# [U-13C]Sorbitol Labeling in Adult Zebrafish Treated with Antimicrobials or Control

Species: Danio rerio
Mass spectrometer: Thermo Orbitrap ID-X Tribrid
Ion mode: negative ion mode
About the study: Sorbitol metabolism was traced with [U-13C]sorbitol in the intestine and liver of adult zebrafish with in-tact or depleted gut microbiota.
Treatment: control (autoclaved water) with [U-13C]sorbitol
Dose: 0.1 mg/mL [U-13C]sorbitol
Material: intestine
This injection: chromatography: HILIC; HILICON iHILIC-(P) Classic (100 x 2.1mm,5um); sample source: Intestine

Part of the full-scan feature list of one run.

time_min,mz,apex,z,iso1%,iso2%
8.01,119.036,2.1e5,-,-,-
8.08,88.041,2.3e6,-,-,-
8.08,130.063,1.1e6,-,-,-
8.08,135.030,4.7e5,1,1,-
8.10,88.041,2.5e6,-,-,-
8.10,141.017,5.1e5,-,-,-
8.11,118.051,1.5e6,1,0,-
8.11,135.030,5.4e5,1,2,-
8.11,112.986,3.3e5,-,-,-
8.16,316.118,4.5e5,1,6,1
8.17,88.041,7.7e5,-,-,-
8.18,118.051,1.7e6,1,3,-
8.19,130.062,2.0e5,-,-,-
8.25,119.035,5.1e5,1,2,-
8.27,119.035,5.5e5,1,2,-
8.27,112.986,3.1e5,-,-,-
8.28,203.056,3.3e6,1,0,-
8.28,204.060,2.9e5,1,4,-
8.29,141.017,5.9e5,1,2,-
8.29,112.986,3.2e5,-,-,-
8.35,124.008,5.7e6,1,1,-
8.35,141.017,5.6e5,-,-,-
8.35,112.986,2.8e5,-,-,-
8.35,79.958,2.3e5,-,-,-
8.43,124.008,2.1e7,-,-,-
8.43,119.036,1.6e5,1,3,-
8.44,79.958,6.8e5,-,-,-
8.45,124.008,2.6e7,1,0,5
8.46,79.958,7.7e5,-,-,-
8.46,125.011,5.8e5,-,-,-
8.46,119.035,2.2e5,1,3,-
8.47,249.023,3.8e6,1,2,7
8.47,499.053,1.7e5,-,-,-
8.50,124.008,2.5e7,-,-,-
8.50,79.958,7.1e5,-,-,-
8.53,126.004,9.0e5,-,-,-
8.59,124.008,1.1e7,-,-,-
8.60,79.958,2.7e5,-,-,-
8.62,112.986,2.6e5,-,-,-
8.62,79.958,2.6e5,-,-,-
8.65,112.986,3.2e5,-,-,-
8.68,124.008,3.7e6,-,-,-
8.68,112.986,3.2e5,1,0,-
8.70,112.986,3.6e5,1,0,-
8.74,124.008,2.3e6,-,-,-
8.74,119.035,6.2e5,1,2,-
8.74,145.062,5.2e5,-,-,-
8.75,141.017,6.4e5,-,-,-
8.76,112.986,3.7e5,-,-,-
8.77,141.017,6.2e5,-,-,-
8.78,173.094,2.6e5,1,3,-
8.79,141.017,6.0e5,-,-,-
8.83,145.062,2.9e6,1,0,-
8.83,141.017,5.9e5,-,-,-
8.83,146.065,1.5e5,1,5,-
8.83,74.025,1.5e5,-,-,-
8.84,124.008,5.0e5,-,-,-
8.84,131.035,2.6e5,-,-,-
8.87,145.062,2.4e6,1,0,-
8.87,124.008,3.1e5,-,-,-
8.88,74.025,2.4e5,1,1,-
8.91,112.986,3.6e5,-,-,-
8.91,131.035,3.4e5,1,2,-
8.92,124.008,2.2e5,-,-,-
8.94,308.099,2.3e5,1,6,1
8.99,119.035,7.3e5,1,3,-
8.99,131.035,1.8e5,-,-,-
9.00,141.017,7.2e5,1,3,-
9.00,112.986,4.0e5,1,1,-
9.00,123.902,1.5e5,-,-,-
9.06,112.986,3.6e5,-,-,-
9.09,131.046,5.5e5,1,2,-
9.14,131.047,5.4e5,-,-,-
9.15,175.025,4.2e6,1,7,1
9.19,176.029,2.7e5,-,-,-
9.22,104.036,8.1e5,-,-,-
9.26,104.036,7.6e5,1,1,-
9.27,123.902,1.6e5,-,-,-
9.28,104.036,7.1e5,1,2,-
9.30,110.985,1.7e5,-,-,-
9.33,112.986,3.8e5,-,-,-
9.33,123.902,1.5e5,1,1,-
9.34,104.035,4.4e5,1,1,-
9.35,112.986,3.8e5,1,1,-
9.40,119.035,7.5e5,-,-,-
9.42,112.986,4.1e5,-,-,-
9.45,112.986,3.7e5,-,-,-
9.46,119.035,7.5e5,-,-,-
9.46,131.083,2.4e5,1,3,-
9.50,174.089,7.4e5,1,4,-
9.50,131.083,2.9e5,1,3,-
9.52,119.035,7.0e5,-,-,-
9.55,239.078,5.0e5,-,-,-
9.56,179.056,3.0e5,1,2,-
9.59,112.986,3.7e5,-,-,-
9.59,179.056,2.9e5,-,-,-
9.60,214.049,4.3e5,1,2,1
9.62,112.986,3.8e5,-,-,-
9.65,112.986,3.9e5,-,-,-
9.67,119.035,7.5e5,-,-,-
